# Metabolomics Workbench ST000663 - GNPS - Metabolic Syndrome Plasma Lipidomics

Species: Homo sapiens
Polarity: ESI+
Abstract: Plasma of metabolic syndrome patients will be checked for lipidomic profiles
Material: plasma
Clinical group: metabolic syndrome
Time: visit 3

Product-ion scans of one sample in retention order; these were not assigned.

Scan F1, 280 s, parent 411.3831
above 20% of base peak: 109.1036,150.0255,393.3764,149.0185,394.2785,393.3522,169.0373,151.0189,57.0730. below 20%: 394.2415,127.1115,67.0537,71.0843.

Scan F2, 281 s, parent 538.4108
above 20% of base peak: 281.0491,223.0625,503.3705,521.1094,503.1062,299.0624,207.0307,307.2990,443.3474,521.1337. below 20%: 225.0392,503.3974,297.0809,147.0692,521.3937,341.0138,326.9695,503.1343,179.1798,489.0753,190.9928,415.0410,401.3574,400.9899,163.1465,137.0616,221.0793,73.0467.

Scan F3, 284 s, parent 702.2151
above 20% of base peak: 702.2107,355.0699,643.2961,371.1012,429.0890,445.1193,667.1771,297.0787,281.0475,341.0153,267.0024. below 20%: 223.0614,644.2667,184.0735,644.2899,285.0059,265.0249,149.0434,463.1294.

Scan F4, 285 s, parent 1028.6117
above 20% of base peak: 621.3094,638.3354. below 20%: 1028.6082,565.2462,509.1841,391.2860.

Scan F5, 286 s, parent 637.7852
above 20% of base peak: 621.3100,509.1850,565.2468. below 20%: 453.1225,335.1773,279.1142,271.2068,223.0552,619.3239,215.1438.

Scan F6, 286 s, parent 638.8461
above 20% of base peak: 621.3077,509.1834,565.2455,453.1221,335.1772,279.1145. below 20%: 223.0517,271.2056,397.0605,622.9414,215.1432,433.1537,619.3191,297.1247,241.0623,622.3557,243.1744,241.1950,623.3203,622.7281,205.0415,213.1637,159.0804,623.1350.

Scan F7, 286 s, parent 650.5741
above 20% of base peak: 184.0734,185.0762. below 20%: 279.1145.

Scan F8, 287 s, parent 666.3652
above 20% of base peak: 666.3644,621.3082. below 20%: 509.1819,565.2475,453.1263,433.1478,215.1457.

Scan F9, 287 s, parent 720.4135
above 20% of base peak: 720.4116,184.0731. below 20%: 621.3062,100.1122,678.2792,660.2649,185.0764,621.3271,325.0930,698.2702,689.9005,124.9970,677.2589,83.0841,509.1744.

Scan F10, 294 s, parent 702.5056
above 20% of base peak: 702.5048,371.1007,355.0699,429.0880,445.1201,184.0729,341.0185. below 20%: 281.0513,667.1750,223.0633,297.0830,644.2937,267.0009,643.2900,519.1388,359.0285,315.0934,685.1755,299.0610,285.0085,207.0302,149.0440,147.0650,415.0348,73.0484,225.0430,463.1312,268.9794.

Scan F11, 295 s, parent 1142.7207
above 20% of base peak: 621.3071,638.3346. below 20%: 487.3758,708.4162,680.3618,565.2560,1082.5905,1125.6887,1125.7335,521.4171,505.3785,1107.7034,1080.4926,643.2970,708.4477,1082.4957,509.1865,679.3732,621.3575,1082.5526,522.4230,1125.5759,1019.7719,504.3751,1125.6189,1082.4581.

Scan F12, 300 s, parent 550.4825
above 20% of base peak: 550.4814,88.1130. below 20%: 490.2523,326.1350,508.2617,318.1180,377.1253,417.3292,403.3013,532.4058,515.3889,317.1110,445.3695,430.0690.

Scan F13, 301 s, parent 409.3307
above 20% of base peak: 149.0239,392.2866,150.0264,409.3330. below 20%: 167.0350,392.3108,280.1586,168.0391,151.0750,235.0710,179.1070,71.0858,114.9573,57.0727,201.1332,163.0721,121.0331.

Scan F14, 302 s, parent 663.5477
above 20% of base peak: 663.5418,184.0728. below 20%: 628.4648,562.8731,509.1989,297.2833.

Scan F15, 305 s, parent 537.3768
above 20% of base peak: 153.0557,519.3470,477.3432,282.0578,537.3803,393.3390,125.0598,459.3481,449.3666,435.3476,355.0604,315.3096,231.0826,389.3513,372.9477,351.3325. below 20%: 235.1693,491.3698,343.3117,281.0490,183.0619,123.1171.

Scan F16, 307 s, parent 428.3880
above 20% of base peak: 428.3892. below 20%: 164.1073.

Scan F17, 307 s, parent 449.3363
above 20% of base peak: 59.0630,449.3426. below 20%: 449.3320,298.2816,192.1125.

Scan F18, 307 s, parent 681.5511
above 20% of base peak: 681.5516,622.4776,498.4835,639.3230. below 20%: 433.1591,468.4725,387.1960,583.2573,561.3490,474.4666,377.0964,331.1303,516.4961,621.3453,621.3024,184.0716,565.2490,679.3926,59.0629,492.4565,369.1900,561.3099,280.2617,219.1757,492.4780,468.4995.

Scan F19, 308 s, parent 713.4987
above 20% of base peak: 713.4954,654.4269. below 20%: 184.0734,711.2074,444.2137,162.9561,530.4199,475.2676,503.2926,474.4630,530.4487,697.5226,681.5536.

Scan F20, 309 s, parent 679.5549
above 20% of base peak: 679.5520,184.0732. below 20%: 186.0781,185.0760,59.0631,623.4816,187.0784,676.5361,661.5354,498.4863,675.5507,622.4854,86.0968,677.5450,675.5187.

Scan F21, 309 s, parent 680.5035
above 20% of base peak: 621.4867,184.0725,185.0757,186.0767,59.0625,497.4802,187.0802. below 20%: 663.4398,663.4834,621.4516,186.0962,663.4681,607.4102,561.3303,60.0660.

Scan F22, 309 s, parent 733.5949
above 20% of base peak: 675.5411,184.0733,733.5872.

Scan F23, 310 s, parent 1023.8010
above 20% of base peak: 1023.7979,697.5242,675.5433. below 20%: 638.4506,184.0733,1005.6490,519.5032,514.4608,686.5325,963.5532,1020.4822,821.4989,518.4851,778.0530.

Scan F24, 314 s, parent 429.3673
above 20% of base peak: 429.3719,165.0902. below 20%: 121.0998,88.1100.

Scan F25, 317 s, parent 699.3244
above 20% of base peak: 184.0722,679.5070,678.5255. below 20%: 679.4857,697.5167,678.5005.

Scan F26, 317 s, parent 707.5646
above 20% of base peak: 707.5662,648.4904,524.4997. below 20%: 500.4802,494.4920,518.4850,184.0717.

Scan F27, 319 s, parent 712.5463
above 20% of base peak: 712.5428,701.5595,184.0732,664.4720,540.4735. below 20%: 683.0078,500.4812,518.4906,280.2636,500.4604,695.2258,683.5526,518.5045,653.4655,679.4923.

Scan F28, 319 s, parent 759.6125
above 20% of base peak: 701.5588,184.0726.

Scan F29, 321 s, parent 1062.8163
above 20% of base peak: 1062.8219,723.5373,701.5579. below 20%: 664.4711,184.0719,724.5337,540.4758,1045.6384,1009.7075,712.5387.

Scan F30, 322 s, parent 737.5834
above 20% of base peak: 184.0725. below 20%: 596.4736,679.5046,719.5360,723.5307,684.2683,702.5826,720.5535,679.5509,185.0781,720.4963,702.4995,340.3109,284.1497,699.5255,679.5710,284.2925,282.2690,720.3161,699.5527,564.0800,558.5104,552.0410,540.4951,283.2725,735.1395,720.6286.

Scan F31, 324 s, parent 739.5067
above 20% of base peak: 739.5109. below 20%: 680.4329,680.4586,184.0736,556.4626,722.4326,721.5377,529.3174,704.5218,162.9574,503.2846,667.3521,531.3390,503.3147,722.5256,554.0748.

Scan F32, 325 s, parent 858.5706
above 20% of base peak: 858.5738. below 20%: 796.4975,184.0716,800.5837,798.5245,711.3645,59.0596,799.5718,614.4781,59.0664.

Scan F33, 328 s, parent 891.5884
above 20% of base peak: 891.5782,799.5105,219.1727,804.5560,184.0733. below 20%: 614.5164,799.5412,564.3311,346.1725,217.1607,743.4343,745.5210,363.1797,799.4724,727.5103,362.1709,787.5250,524.2762,503.2907,564.3543,686.3831,782.5198,613.5292,307.1148,688.3924,743.4707,727.4719,804.5216.

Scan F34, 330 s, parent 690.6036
above 20% of base peak: 184.0733,185.0763. below 20%: 672.5511,125.0000,688.3433.

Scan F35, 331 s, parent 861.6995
above 20% of base peak: 601.5159,413.2672,414.2659,774.5490,519.5061,184.0744,431.3497,774.5726,843.5923,861.6963,415.2677,415.2830. below 20%: 843.6208,471.3239,415.1982,601.5419,844.5522,470.3779,801.5052,431.3810,185.0799,624.5139,603.5349,519.5225,415.2168,655.3548,469.3711,431.4008.

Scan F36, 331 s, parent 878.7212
above 20% of base peak: 601.5184,431.3511. below 20%: 861.5501,432.3588,878.7151.

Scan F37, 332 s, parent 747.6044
above 20% of base peak: 747.6021,184.0729,689.5537. below 20%: 730.5292,689.5939,729.5721,301.1312,643.3088,712.5617.

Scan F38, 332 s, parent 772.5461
above 20% of base peak: 772.5483. below 20%: 184.0737,712.5408,653.4872,755.5500,770.0703,713.4730,713.5529.

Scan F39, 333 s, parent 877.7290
above 20% of base peak: 817.5411,431.3492,860.6113,518.4938,817.4631,429.2386,184.0760,842.5875. below 20%: 578.3300,578.5099,860.5760,730.5386,817.5191,431.1823,165.0859,604.5198,430.2465.

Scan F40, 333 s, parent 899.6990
above 20% of base peak: 453.3339,453.3917. below 20%: 429.3782,711.5386,187.0355,430.3759,839.5223,452.3973.

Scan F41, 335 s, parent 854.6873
above 20% of base peak: 391.2848,429.3730. below 20%: 149.0235,279.1602,167.0343,854.6912,261.1503,184.0736,810.4989,447.3480,408.3115,447.3860.

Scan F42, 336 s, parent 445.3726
above 20% of base peak: 445.3751,428.3524,400.3505,427.3507. below 20%: 186.1280,185.1166,95.0881,139.1076.

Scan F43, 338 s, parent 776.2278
above 20% of base peak: 776.2335,371.1018,355.0717,445.1194. below 20%: 429.0886,741.2005,503.1067,341.0194,730.5358,281.0516,184.0735,223.0655,519.1353,297.0828,266.9979,299.0596,389.1114,415.0374,359.0316,285.0125,773.7264,754.5480,593.4547,725.1649,221.0824,73.0479,717.4352,268.9810.

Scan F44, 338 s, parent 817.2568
above 20% of base peak: 817.2565,730.5273,219.1740. below 20%: 786.0356,184.0777,688.3948,800.5129,785.9965,582.3621,184.0723,59.0631,794.9991,795.0287,59.0695,785.9648,730.5624.

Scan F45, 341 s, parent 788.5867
above 20% of base peak: 730.5377,184.0722.

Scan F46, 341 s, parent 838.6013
above 20% of base peak: 780.5514. below 20%: 838.5974,184.0734,778.4978.

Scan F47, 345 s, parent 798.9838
above 20% of base peak: 391.2843,184.0735,613.5310,149.0249. below 20%: 745.6033,781.5425,769.0181,756.5566,483.3650,167.0308,615.4893,781.6089,780.5428,261.1476,575.5012,279.1507,763.5661,740.5381,738.5232,507.3645,507.3932,279.1660,227.1373,780.5795,86.0955,185.0823,261.1600.

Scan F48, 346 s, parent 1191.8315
above 20% of base peak: 801.5493,219.1740. below 20%: 784.5237,1191.8137,780.5273,799.5143.

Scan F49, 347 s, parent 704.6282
above 20% of base peak: 184.0731,185.0755. below 20%: 686.5667,124.9999,702.3122,86.0975.

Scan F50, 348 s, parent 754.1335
above 20% of base peak: 184.0737,725.5622,726.5585,703.5714,704.5756. below 20%: 666.4813,727.5551,705.5793,744.4573,727.5876,724.0679,597.4943,667.4856,185.0705,542.4943,726.5978,704.5576,524.3059,524.3253,520.5124,125.0049,745.4582,621.4910.

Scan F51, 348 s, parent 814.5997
above 20% of base peak: 756.5507. below 20%: 814.6049,184.0730,780.5552,781.5602.
